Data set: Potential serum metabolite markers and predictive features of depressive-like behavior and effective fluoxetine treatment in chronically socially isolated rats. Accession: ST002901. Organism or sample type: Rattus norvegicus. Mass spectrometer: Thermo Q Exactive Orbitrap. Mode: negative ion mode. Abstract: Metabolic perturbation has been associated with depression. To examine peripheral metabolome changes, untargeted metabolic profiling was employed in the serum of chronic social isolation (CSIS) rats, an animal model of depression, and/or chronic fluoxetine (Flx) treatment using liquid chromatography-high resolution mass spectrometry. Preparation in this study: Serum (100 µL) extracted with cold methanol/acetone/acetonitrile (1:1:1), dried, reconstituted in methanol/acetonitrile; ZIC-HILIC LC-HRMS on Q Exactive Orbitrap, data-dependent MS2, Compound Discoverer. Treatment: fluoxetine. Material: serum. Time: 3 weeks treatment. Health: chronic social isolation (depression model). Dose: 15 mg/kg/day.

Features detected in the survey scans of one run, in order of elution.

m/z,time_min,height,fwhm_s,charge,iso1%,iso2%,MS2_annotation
387.1143,11.25,7.9e5,13,1,13,-,
160.0625,11.25,5.8e5,13,-,-,-,
103.0412,11.25,5.1e5,72,-,-,-,
118.0524,11.31,1.2e8,13,1,4,-,
89.0250,11.31,4.1e7,49,1,0,-,
135.0311,11.31,1.3e7,16,1,4,1,
123.0627,11.31,5.0e6,13,-,-,-,
298.1143,11.31,4.5e6,10,-,-,-,
186.0392,11.31,2.3e6,16,1,4,-,
149.0465,11.31,1.6e6,16,1,5,-,
88.0409,11.31,1.2e6,10,1,2,-,
165.0413,11.31,9.8e5,16,1,5,-,
75.0089,11.31,8.3e5,19,1,3,-,
72.0092,11.31,5.9e5,19,-,-,-,
61.9883,11.31,5.7e5,13,-,-,-,
126.9371,11.31,5.3e5,16,-,-,-,
225.0621,11.36,4.6e6,13,1,7,-,
92.0352,11.36,9.7e5,68,-,-,-,
173.0940,11.41,1.1e7,10,1,7,-,
198.0504,11.41,7.9e6,10,-,-,-,
91.0043,11.41,2.0e6,45,-,-,-,
241.0810,11.41,1.5e6,10,-,-,-,
89.0442,11.41,5.3e5,10,-,-,-,
112.9820,11.47,9.3e5,16,-,-,-,
330.9635,11.52,6.3e5,23,-,-,-,
112.9871,11.57,1.8e8,32,1,2,1,
316.9480,11.57,4.9e7,29,1,6,2,
248.9607,11.57,4.4e7,29,1,4,2,
384.9357,11.57,3.9e7,26,1,7,2,
452.9232,11.57,3.7e7,26,1,8,3,
180.9740,11.57,3.1e7,29,1,4,1,
520.9103,11.57,3.0e7,23,1,9,3,
588.8981,11.57,2.7e7,23,1,10,4,
656.8858,11.57,2.3e7,23,1,12,3,
724.8733,11.57,1.7e7,20,1,12,3,
792.8607,11.57,1.1e7,20,1,14,3,
690.8795,11.57,6.1e6,20,1,11,-,
758.8673,11.57,5.6e6,26,1,12,-,
622.8920,11.57,5.1e6,20,1,8,-,
860.8485,11.57,4.0e6,16,1,17,4,
826.8543,11.57,2.5e6,16,1,20,-,
691.3814,11.57,1.8e6,16,1,7,-,
725.3748,11.57,1.7e6,16,2,118,-,
657.3873,11.57,1.5e6,20,1,13,-,
793.3626,11.57,1.5e6,20,2,106,-,
759.3689,11.57,1.4e6,20,2,47,-,
623.3936,11.57,1.1e6,20,2,39,-,
602.9134,11.57,9.5e5,23,1,12,-,
534.9257,11.57,8.3e5,26,1,10,-,
466.9382,11.57,7.9e5,23,1,11,-,
670.9017,11.57,6.2e5,23,1,14,-,
697.8874,11.57,6.0e5,16,-,-,-,
731.8807,11.57,5.8e5,16,2,46,-,
765.8743,11.57,5.7e5,16,-,-,-,
589.3993,11.57,5.1e5,16,-,-,-,
157.0128,11.63,2.1e6,36,1,5,-,
65.4352,11.63,1.3e6,16,-,-,-,
112.9910,11.63,1.2e6,32,-,-,-,
80.5443,11.63,6.6e5,16,-,-,-,
827.3561,11.63,6.6e5,20,2,75,-,
398.9510,11.63,5.9e5,23,-,-,-,
738.8888,11.63,5.4e5,20,-,-,-,
112.9924,11.63,5.4e5,29,-,-,-,
786.3882,11.68,6.1e5,13,-,-,-,
146.0470,11.74,4.8e6,13,-,-,-,
236.0156,11.74,3.9e6,13,-,-,-,
304.0026,11.74,2.7e6,13,-,-,-,
371.9901,11.74,2.0e6,10,-,-,-,
168.0288,11.74,1.7e6,13,-,-,-,
439.9775,11.74,1.6e6,13,-,-,-,
214.0340,11.74,1.5e6,13,-,-,-,
507.9648,11.74,1.4e6,10,-,-,-,
575.9524,11.74,1.3e6,10,-,-,-,
643.9404,11.74,1.2e6,10,-,-,-,
711.9279,11.74,9.1e5,13,-,-,-,
670.9507,11.74,8.3e5,13,-,-,-,
779.9154,11.74,7.2e5,13,-,-,-,
128.0366,11.74,6.4e5,13,-,-,-,
752.3949,11.74,6.1e5,13,-,-,-,
195.0394,11.74,5.7e5,10,-,-,-,
281.0366,11.95,8.7e6,10,1,8,-,
349.0241,11.95,6.0e6,13,1,7,-,
417.0114,11.95,3.6e6,13,1,8,-,
225.0621,11.95,3.5e6,13,1,6,2,
484.9986,11.95,2.2e6,13,-,-,-,
91.0043,11.95,2.0e6,16,-,-,-,
517.0748,11.95,1.5e6,10,-,-,-,
87.0094,11.95,1.5e6,42,-,-,-,
552.9862,11.95,1.4e6,10,-,-,-,
585.0627,11.95,1.1e6,10,-,-,-,
620.9740,11.95,8.5e5,10,-,-,-,
189.0888,11.95,6.7e5,13,-,-,-,
145.0630,12.01,1.8e8,13,1,0,1,C5H9N2O3-
213.0499,12.01,3.6e7,13,1,7,1,
313.1131,12.01,2.1e7,13,-,-,-,
127.0526,12.01,1.4e7,13,1,5,-,
146.0663,12.01,1.0e7,13,1,11,-,
128.0366,12.01,7.9e6,13,1,5,-,
381.1003,12.01,6.0e6,13,-,-,-,
449.0876,12.01,2.6e6,13,-,-,-,
257.0756,12.01,9.9e5,13,1,6,-,
89.0251,12.06,3.5e7,29,-,-,-,
164.0397,12.06,2.2e6,13,-,-,-,
135.0312,12.06,7.7e5,13,-,-,-,
232.0264,12.06,6.3e5,13,-,-,-,
199.0343,12.17,1.3e6,13,1,4,12,
105.0399,12.17,7.7e5,13,-,-,-,
89.0251,12.22,3.4e7,26,-,-,-,
131.0475,12.22,1.3e7,10,1,4,1,
172.0238,12.22,3.9e6,13,1,4,-,
231.0602,12.22,3.3e6,13,1,5,-,
74.0249,12.22,2.4e6,13,-,-,-,
108.0437,12.22,2.0e6,13,-,-,-,
135.0312,12.22,1.9e6,16,1,4,1,
91.0044,12.22,1.8e6,16,-,-,-,
258.0706,12.22,1.3e6,10,-,-,-,
188.1049,12.22,1.2e6,13,-,-,-,
113.0371,12.22,1.1e6,10,-,-,-,
148.0627,12.22,6.0e5,13,-,-,-,
114.0210,12.22,5.7e5,10,-,-,-,
132.0315,12.33,1.4e6,13,1,4,-,
137.0419,12.33,7.6e5,10,-,-,-,
90.0284,12.55,1.1e6,36,-,-,-,
103.0412,12.55,5.3e5,255,-,-,-,
203.0681,12.66,1.4e6,13,1,7,-,C7H11N2O5-
89.0250,12.72,3.6e7,26,-,-,-,
87.0094,12.72,1.4e6,27,-,-,-,
195.0517,12.72,1.3e6,20,1,7,1,C6H11O7-
92.0351,12.72,1.0e6,30,-,-,-,
165.0414,12.72,5.9e5,23,-,-,-,
131.0838,12.77,2.3e7,10,1,6,-,
174.0893,12.77,2.1e7,10,1,6,1,
91.0043,12.77,1.8e6,36,-,-,-,
242.0763,12.77,1.3e6,13,1,7,-,
371.1660,12.77,7.5e5,10,-,-,-,C12H24N6NaO6-
89.0251,12.94,3.2e7,23,1,4,1,
92.0351,12.94,9.8e5,27,-,-,-,
214.0492,13.00,9.3e5,13,-,-,-,C5H13NO6P-
274.1046,13.05,1.9e6,13,1,11,1,
91.0043,13.16,1.6e6,27,-,-,-,
253.0502,13.39,1.3e6,10,-,-,-,
87.0094,13.39,1.2e6,24,-,-,-,
92.0352,13.39,1.1e6,24,-,-,-,
89.0251,13.55,3.2e7,20,-,-,-,
630.8033,13.55,2.5e6,17,2,62,-,
87.0094,13.61,1.3e6,13,-,-,-,
87.0094,13.78,1.3e6,23,-,-,-,
302.1012,13.94,6.4e6,16,1,9,2,
242.0804,13.94,2.1e6,16,1,6,1,C7H17NO6P-
89.0251,14.00,3.3e7,30,1,3,1,
92.0351,14.00,1.1e6,30,-,-,-,
89.0250,14.22,3.2e7,43,1,3,1,
87.0094,14.27,1.3e6,40,-,-,-,
91.0043,14.55,2.5e6,63,-,-,-,
92.0351,14.72,1.1e6,33,-,-,-,
90.0284,14.83,1.0e6,36,-,-,-,
61.9883,15.05,6.0e5,50,-,-,-,
91.0043,15.32,1.9e6,43,-,-,-,
158.9796,15.32,1.0e6,63,1,2,14,
186.1256,15.32,6.1e5,16,1,6,-,
90.0284,15.48,9.0e5,13,-,-,-,
92.0351,15.76,1.1e6,43,-,-,-,
90.0284,15.76,1.0e6,20,-,-,-,
91.0043,15.81,2.3e6,23,-,-,-,
160.8430,15.81,1.3e6,10,1,2,99,
87.0094,15.81,1.3e6,23,-,-,-,
187.8618,15.81,6.2e5,13,-,-,-,
89.0251,15.87,2.9e7,20,1,4,-,
61.9883,15.92,7.4e5,53,-,-,-,
126.9372,15.92,5.2e5,16,-,-,-,
91.0043,15.98,1.9e6,16,-,-,-,
87.0094,16.09,1.3e6,23,-,-,-,
92.0351,16.09,1.2e6,30,-,-,-,
154.0634,16.14,5.2e7,13,1,7,-,
89.0250,16.14,3.3e7,30,1,3,1,
163.0745,16.14,9.5e6,13,-,-,-,
91.0043,16.14,2.3e6,20,-,-,-,
309.1316,16.14,1.2e6,13,1,12,-,
110.0737,16.14,6.8e5,13,1,5,-,
155.0604,16.14,5.7e5,13,1,7,-,
331.1136,16.14,5.4e5,13,1,14,-,
89.0251,16.42,3.1e7,13,1,4,1,
91.0043,16.47,2.2e6,30,-,-,-,
87.0094,16.47,1.4e6,26,-,-,-,
173.1053,16.53,4.6e7,13,1,7,-,
89.0251,16.53,3.6e7,16,1,3,1,
131.0839,16.53,1.5e7,13,1,5,-,
183.1134,16.53,2.3e6,13,-,-,-,
92.0352,16.53,1.2e6,16,-,-,-,
156.0790,16.53,1.0e6,13,1,6,-,
347.2160,16.53,1.0e6,13,1,12,-,
219.1103,16.53,8.7e5,13,1,7,-,
174.1026,16.53,6.8e5,13,1,6,-,
393.2215,16.53,6.2e5,13,-,-,-,
241.0921,16.53,6.1e5,16,1,7,-,
567.3332,16.53,5.8e5,13,1,22,-,
168.0788,16.64,5.8e6,13,1,8,-,C7H10N3O2-
87.0094,16.86,1.3e6,46,-,-,-,
225.0998,16.86,5.2e5,10,-,-,-,Carnosine; C9H14N4O3 [M-H]-
145.0994,16.91,6.3e6,13,1,7,-,
